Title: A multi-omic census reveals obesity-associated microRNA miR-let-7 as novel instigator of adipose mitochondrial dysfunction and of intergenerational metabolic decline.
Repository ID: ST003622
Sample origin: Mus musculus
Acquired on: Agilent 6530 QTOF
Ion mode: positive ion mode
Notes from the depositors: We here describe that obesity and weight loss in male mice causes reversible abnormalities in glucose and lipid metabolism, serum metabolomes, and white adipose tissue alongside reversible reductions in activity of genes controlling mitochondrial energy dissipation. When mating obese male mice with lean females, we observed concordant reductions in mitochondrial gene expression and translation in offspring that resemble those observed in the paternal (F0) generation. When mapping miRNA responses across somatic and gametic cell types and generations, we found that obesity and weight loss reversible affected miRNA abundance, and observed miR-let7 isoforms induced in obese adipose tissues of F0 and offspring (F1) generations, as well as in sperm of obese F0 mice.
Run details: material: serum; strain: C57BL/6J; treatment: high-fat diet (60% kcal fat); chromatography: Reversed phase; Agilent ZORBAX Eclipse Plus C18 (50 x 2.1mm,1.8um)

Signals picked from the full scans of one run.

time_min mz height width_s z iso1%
1.35 198.038 3.7e3 1 - -
1.35 443.058 2.2e3 1 - -
1.35 418.987 1.6e3 2 - -
1.35 500.984 1.0e3 2 - -
1.35 633.067 9.7e2 2 - -
1.35 894.363 9.5e2 2 - -
1.35 388.046 9.1e2 2 - -
1.36 303.031 3.7e3 2 - -
1.36 178.994 1.4e3 1 - -
1.36 593.021 1.3e3 2 - -
1.36 272.958 8.5e2 5 - -
1.36 220.019 8.3e2 2 - -
1.36 387.048 7.4e2 1 - -
1.36 190.119 2.4e3 3 - -
1.36 270.962 2.3e3 3 - -
1.36 373.049 1.4e3 3 - -
1.37 578.120 3.2e3 2 1 26
1.37 150.977 1.5e3 3 - -
1.37 247.018 1.4e3 2 - -
1.37 600.099 1.3e3 2 - -
1.37 622.077 7.2e2 2 - -
1.37 404.176 2.7e3 2 1 17
1.37 309.111 2.6e3 1 - -
1.37 126.020 2.0e3 21 - -
1.37 164.922 1.5e3 2 - -
1.37 143.118 1.5e3 2 - -
1.38 61.011 2.7e3 3 - -
1.38 158.118 1.6e3 2 - -
1.38 362.057 1.4e3 2 - -
1.38 186.074 1.4e3 7 - -
1.38 136.050 7.8e2 2 - -
1.38 195.022 7.6e2 1 - -
1.39 181.010 4.1e3 2 - -
1.39 233.986 2.6e3 2 - -
1.39 140.069 2.2e3 2 - -
1.39 110.034 1.8e3 2 - -
1.39 152.153 1.7e3 3 - -
1.39 119.036 1.2e3 2 - -
1.39 45.034 1.0e3 2 - -
1.39 246.056 7.4e2 4 - -
